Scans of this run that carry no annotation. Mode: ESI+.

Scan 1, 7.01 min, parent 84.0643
{"data": [[56.050, 100], [72.075, 6]]}

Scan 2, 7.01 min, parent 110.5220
{"data": [[56.965, 8], [60.045, 4], [69.045, 5], [72.938, 7], [77.999, 13], [79.018, 4], [87.004, 100], [88.005, 17], [88.023, 6], [90.948, 4], [96.010, 10], [97.010, 12], [99.014, 6]]}

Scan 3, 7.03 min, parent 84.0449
{"data": [[56.050, 20], [60.904, 1], [84.045, 100]]}

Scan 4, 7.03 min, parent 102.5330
{"data": [[56.965, 100], [70.013, 11], [79.018, 51], [88.023, 19]]}

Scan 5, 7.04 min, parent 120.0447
{"data": [[74.060, 12], [89.016, 5], [92.049, 7], [102.092, 100], [120.044, 12]]}

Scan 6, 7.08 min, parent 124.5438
{"data": [[83.061, 100], [84.045, 11], [84.056, 27], [107.061, 32]]}

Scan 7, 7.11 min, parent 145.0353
{"data": [[62.930, 42], [78.997, 6], [84.960, 7], [97.008, 13], [103.956, 13], [121.966, 91], [122.019, 100], [145.035, 24]]}

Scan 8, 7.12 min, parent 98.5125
{"data": [[56.050, 4], [56.965, 100], [57.045, 9], [70.066, 4]]}

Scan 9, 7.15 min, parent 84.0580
{"data": [[56.050, 66], [84.056, 100]]}

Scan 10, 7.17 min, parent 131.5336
{"data": [[86.097, 100], [99.004, 19], [122.019, 36]]}

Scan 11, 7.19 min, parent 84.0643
{"data": [[56.050, 100], [78.944, 5]]}

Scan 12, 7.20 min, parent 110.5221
{"data": [[56.965, 8], [60.045, 4], [69.045, 7], [70.084, 5], [72.938, 7], [77.999, 12], [79.018, 3], [87.004, 100], [88.005, 22], [88.024, 10], [90.948, 5], [96.010, 10], [97.010, 12], [99.014, 5]]}

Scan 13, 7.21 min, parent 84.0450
{"data": [[56.050, 24], [79.010, 1], [80.004, 1], [84.045, 100]]}

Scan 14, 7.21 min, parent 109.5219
{"data": [[69.045, 4], [72.938, 5], [77.999, 13], [87.004, 100], [96.010, 11], [98.014, 5]]}

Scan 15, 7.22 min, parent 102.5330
{"data": [[56.965, 100], [70.013, 17], [79.018, 38], [88.024, 22]]}

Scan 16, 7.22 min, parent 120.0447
{"data": [[50.940, 7], [74.061, 10], [102.092, 100], [120.045, 15]]}

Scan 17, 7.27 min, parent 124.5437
{"data": [[83.061, 100], [84.045, 14], [84.056, 21], [107.061, 24]]}

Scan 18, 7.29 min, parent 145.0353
{"data": [[62.930, 47], [84.960, 3], [97.008, 10], [103.956, 16], [121.966, 100], [122.019, 62], [145.035, 18]]}

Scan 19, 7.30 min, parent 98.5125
{"data": [[56.965, 100], [57.045, 16], [70.066, 11]]}

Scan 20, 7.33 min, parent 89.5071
{"data": [[56.055, 5], [61.029, 23], [72.045, 25], [72.081, 100]]}

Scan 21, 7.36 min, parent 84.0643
{"data": [[56.050, 100], [67.055, 6]]}

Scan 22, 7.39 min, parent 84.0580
{"data": [[56.050, 60], [84.056, 100]]}

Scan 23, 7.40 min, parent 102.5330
{"data": [[56.965, 100], [70.013, 4], [79.018, 45], [88.024, 10]]}

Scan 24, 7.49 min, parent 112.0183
{"data": [[56.050, 5], [56.965, 15], [61.002, 3], [61.040, 5], [68.008, 4], [77.013, 18], [88.004, 5], [89.002, 100], [95.024, 4], [97.009, 5], [98.008, 65], [100.012, 5], [100.028, 4], [112.018, 9]]}

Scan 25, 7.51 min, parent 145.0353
{"data": [[62.930, 44], [97.008, 4], [103.956, 14], [121.966, 100], [122.019, 48], [145.036, 10]]}

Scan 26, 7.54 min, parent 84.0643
{"data": [[56.050, 100], [57.945, 5]]}

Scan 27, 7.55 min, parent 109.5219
{"data": [[69.045, 5], [72.938, 4], [77.999, 14], [86.007, 3], [87.004, 100], [90.948, 3], [96.010, 11], [98.014, 4]]}

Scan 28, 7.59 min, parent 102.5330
{"data": [[56.965, 100], [70.013, 9], [79.018, 46], [88.023, 21]]}

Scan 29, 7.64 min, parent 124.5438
{"data": [[83.061, 100], [84.045, 18], [84.056, 20], [107.061, 28]]}

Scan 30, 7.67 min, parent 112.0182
{"data": [[56.050, 4], [56.965, 7], [68.008, 6], [77.013, 17], [89.002, 100], [95.025, 4], [98.008, 68], [101.012, 5], [112.018, 32]]}

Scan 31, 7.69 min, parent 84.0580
{"data": [[56.050, 58], [75.964, 3], [84.056, 100]]}

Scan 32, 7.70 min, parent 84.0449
{"data": [[56.050, 21], [84.045, 100]]}

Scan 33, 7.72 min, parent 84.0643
{"data": [[53.925, 5], [56.050, 100], [57.992, 5], [71.081, 5], [80.006, 5]]}

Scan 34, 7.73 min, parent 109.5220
{"data": [[69.045, 5], [72.938, 4], [77.999, 13], [86.007, 5], [87.004, 100], [90.948, 3], [96.009, 12], [98.014, 7]]}

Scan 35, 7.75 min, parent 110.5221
{"data": [[56.966, 5], [60.045, 3], [69.045, 9], [70.066, 3], [72.937, 8], [77.999, 9], [87.004, 100], [88.005, 53], [90.948, 3], [93.045, 3], [96.010, 13], [97.010, 27], [99.014, 9]]}

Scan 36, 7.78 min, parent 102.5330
{"data": [[56.965, 100], [70.013, 12], [79.018, 34], [88.024, 15]]}

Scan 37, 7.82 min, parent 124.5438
{"data": [[83.061, 100], [84.045, 16], [84.056, 21], [107.061, 29]]}

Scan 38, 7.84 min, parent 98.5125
{"data": [[56.965, 100], [57.045, 44], [70.066, 15]]}

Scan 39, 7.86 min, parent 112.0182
{"data": [[56.966, 4], [70.066, 3], [77.013, 4], [88.005, 8], [89.002, 100], [98.008, 46], [100.012, 3], [101.012, 3], [107.013, 4], [112.018, 26]]}

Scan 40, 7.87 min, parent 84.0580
{"data": [[56.050, 63], [66.902, 4], [84.056, 100]]}

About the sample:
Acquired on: Q Exactive Plus
Run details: setting: city: Midwest City; material: backyard soil; extract: methanol/dichloromethane/ethyl acetate/acetonitrile 1:1:1:1; state: OK; method: C18 reverse phase, positive mode, Q Exactive Plus
Title: Universtiy of Oklahoma USA soils 2019
Repository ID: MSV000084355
